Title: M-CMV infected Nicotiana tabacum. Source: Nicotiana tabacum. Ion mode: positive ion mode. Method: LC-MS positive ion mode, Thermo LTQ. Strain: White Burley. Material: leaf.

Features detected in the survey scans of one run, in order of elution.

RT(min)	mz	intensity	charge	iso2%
4.85	980.9	1.7e4	-	-
4.85	474.4	1.7e4	-	-
4.85	995.0	1.2e4	-	-
4.85	464.2	3.2e4	1	-
4.85	273.2	2.0e4	-	-
4.85	272.2	1.8e4	-	-
4.85	269.3	1.6e4	-	-
4.85	904.9	1.5e4	-	-
4.85	988.9	1.4e4	-	-
4.85	259.3	1.3e4	-	-
4.85	853.9	1.2e4	-	-
4.85	970.4	1.2e4	-	-
4.85	473.4	1.1e4	-	-
4.86	881.4	1.1e4	-	-
4.87	588.4	3.7e4	-	-
4.87	593.6	2.8e4	1	-
4.87	445.4	1.6e4	-	-
4.87	595.5	1.3e4	-	-
4.87	888.8	1.3e4	-	-
4.87	531.5	1.1e4	-	-
4.87	400.4	1.1e4	-	-
4.88	455.4	6.1e4	1	-
4.88	449.4	1.7e4	-	-
4.88	300.5	1.6e4	-	-
4.88	250.3	5.0e4	-	-
4.88	255.3	2.4e4	-	-
4.88	509.3	2.0e4	-	-
4.88	541.4	1.8e4	-	-
4.88	251.3	1.5e4	-	-
4.88	477.5	1.5e4	-	-
4.88	459.4	1.2e4	-	-
4.88	415.4	1.1e4	-	-
4.89	521.3	1.5e4	-	-
4.89	578.8	1.1e4	-	-
4.90	581.4	1.6e4	-	-
4.90	219.2	1.2e4	-	-
4.91	332.2	4.0e4	-	-
4.91	731.6	2.0e4	-	-
4.91	726.3	1.5e4	-	-
4.91	999.6	1.4e4	-	-
4.91	586.5	1.2e4	-	-
4.91	614.4	1.1e4	-	-
4.92	322.2	4.8e4	-	-
4.92	617.7	2.7e4	-	-
4.92	377.4	2.0e4	-	-
4.92	585.5	1.8e4	-	-
4.92	258.4	1.3e4	-	-
4.92	543.4	1.2e4	-	-
4.92	619.8	1.1e4	-	-
4.92	378.4	1.1e4	-	-
4.92	438.4	1.1e4	-	-
4.92	261.3	1.1e4	-	-
4.93	286.7	5.7e4	-	-
4.93	223.2	3.1e4	-	-
4.93	340.3	3.1e4	-	-
4.93	461.6	1.5e4	-	-
4.93	524.3	1.4e4	-	-
4.93	308.3	1.4e4	-	-
4.93	547.5	1.1e4	-	-
4.93	633.3	1.1e4	-	-
4.94	993.1	1.9e4	-	-
4.94	478.4	1.4e4	-	-
4.94	488.6	1.1e4	-	-
4.95	529.5	3.7e4	-	-
4.95	388.2	3.3e4	-	-
4.95	274.4	2.6e4	-	-
4.95	418.3	2.3e4	-	-
4.95	416.2	2.0e4	-	-
4.95	423.4	1.7e4	-	-
4.95	419.4	1.7e4	-	-
4.95	537.2	1.4e4	-	-
4.95	687.5	1.3e4	-	-
4.95	654.2	1.2e4	-	-
4.95	689.6	1.1e4	-	-
4.95	642.5	1.1e4	-	-
4.95	313.3	5.5e4	-	-
4.95	738.8	4.3e4	-	-
4.95	295.3	4.0e4	-	-
4.95	375.4	4.0e4	-	-
4.95	705.5	3.9e4	-	-
4.95	455.4	3.7e4	-	-
4.95	387.4	3.3e4	-	-
4.95	450.3	3.0e4	-	-
4.95	443.3	2.2e4	-	-
4.95	415.4	2.2e4	-	-
4.95	734.1	1.9e4	-	-
4.95	629.7	1.5e4	-	-
4.95	630.9	1.5e4	-	-
4.95	623.6	1.3e4	-	-
4.95	762.3	1.2e4	-	-
4.95	749.6	1.2e4	-	-
4.95	697.5	1.1e4	-	-
4.95	511.3	1.1e4	-	-
4.96	372.3	4.0e4	-	-
4.96	602.3	2.6e4	-	-
4.96	683.7	2.2e4	-	-
4.96	588.5	2.1e4	-	-
4.96	733.6	2.1e4	-	-
4.96	555.5	2.1e4	-	-
4.96	607.4	1.7e4	-	-
4.96	417.3	1.4e4	-	-
4.96	779.6	1.2e4	-	-
4.96	439.3	1.2e4	-	-
4.96	799.6	1.2e4	-	-
4.97	617.5	4.6e4	1	19
4.97	247.3	3.3e4	-	-
4.97	739.6	3.3e4	1	-
4.97	612.2	3.1e4	1	-
4.97	734.5	2.9e4	-	-
4.97	584.2	2.2e4	-	-
4.97	569.5	2.2e4	-	-
4.97	691.6	1.9e4	-	-
4.97	589.5	1.8e4	1	-
4.97	462.4	1.8e4	-	-
4.97	653.5	1.7e4	-	-
4.97	342.4	1.6e4	-	-
4.97	521.6	1.5e4	-	-
4.97	412.5	1.4e4	-	-
4.97	761.8	1.4e4	-	-
4.97	624.6	1.4e4	-	-
4.97	725.8	1.2e4	-	-
4.97	818.5	1.1e4	-	-
4.97	906.1	2.8e4	1	-
4.97	401.4	2.4e4	-	-
4.97	882.0	2.3e4	-	-
4.97	547.5	2.2e4	-	-
4.97	530.5	1.8e4	-	-
4.97	396.3	1.6e4	-	-
4.97	966.7	1.6e4	-	-
4.97	903.7	1.5e4	-	-
4.97	899.0	1.2e4	-	-
4.97	582.5	1.2e4	-	-
4.97	533.7	1.1e4	-	-
4.97	408.4	1.1e4	-	-
4.98	767.4	2.3e4	-	-
4.98	910.1	2.1e4	1	-
4.98	587.5	1.3e4	-	-
4.99	857.9	4.9e4	1	-
4.99	887.9	3.4e4	1	-
4.99	583.5	2.2e4	-	-
4.99	615.5	1.9e4	-	-
4.99	402.4	1.6e4	-	-
4.99	248.2	1.5e4	-	-
4.99	881.0	1.5e4	-	-
4.99	598.9	1.5e4	-	-
4.99	538.4	1.4e4	-	-
4.99	564.4	1.4e4	-	-
4.99	594.7	1.4e4	-	-
4.99	242.3	1.3e4	-	-
4.99	513.4	1.1e4	-	-
4.99	507.6	5.5e4	1	29
4.99	502.3	5.4e4	1	-
4.99	298.3	2.5e4	-	-
4.99	501.6	1.6e4	-	-
4.99	407.4	1.3e4	-	-
4.99	904.8	1.3e4	-	-
4.99	568.4	1.1e4	-	-
5.00	235.2	2.7e4	-	-
5.00	299.4	2.4e4	-	-
5.00	618.5	1.8e4	-	-
5.00	898.3	1.6e4	-	-
5.01	461.6	2.1e4	-	-
5.01	628.2	1.7e4	-	-
5.02	525.5	2.1e4	1	-
5.02	456.2	1.9e4	-	-
5.02	519.8	1.6e4	-	-
5.02	800.8	1.2e4	-	-
5.02	266.2	2.6e4	-	-
5.02	457.4	1.6e4	-	-
5.02	566.4	1.4e4	-	-
5.02	571.5	1.4e4	-	-
5.02	757.7	1.2e4	1	-
5.03	272.4	5.7e4	-	-
5.03	244.2	4.6e4	-	-
5.03	340.4	4.4e4	-	-
5.03	362.5	3.3e4	-	-
5.03	900.0	2.7e4	-	-
5.03	105.2	2.6e4	-	-
5.03	373.4	2.5e4	-	-
5.03	826.2	2.4e4	-	-
5.03	863.9	2.0e4	-	-
5.03	577.4	1.9e4	-	-
5.03	784.6	1.8e4	-	-
5.03	564.8	1.6e4	-	-
5.03	386.3	1.6e4	-	-
5.03	790.5	1.6e4	-	-
5.03	505.5	1.5e4	-	-
5.03	123.0	1.4e4	-	-
5.03	974.7	1.4e4	-	-
5.03	735.8	1.4e4	-	-
5.03	572.7	1.3e4	-	-
5.03	570.6	1.3e4	-	-
5.03	808.8	1.3e4	1	-
5.03	500.5	1.1e4	-	-
5.03	892.9	1.1e4	-	-
5.04	251.2	4.4e4	-	-
5.04	669.7	2.6e4	1	-
5.04	314.4	1.6e4	-	-
5.04	610.3	1.6e4	-	-
5.04	791.8	1.4e4	-	-
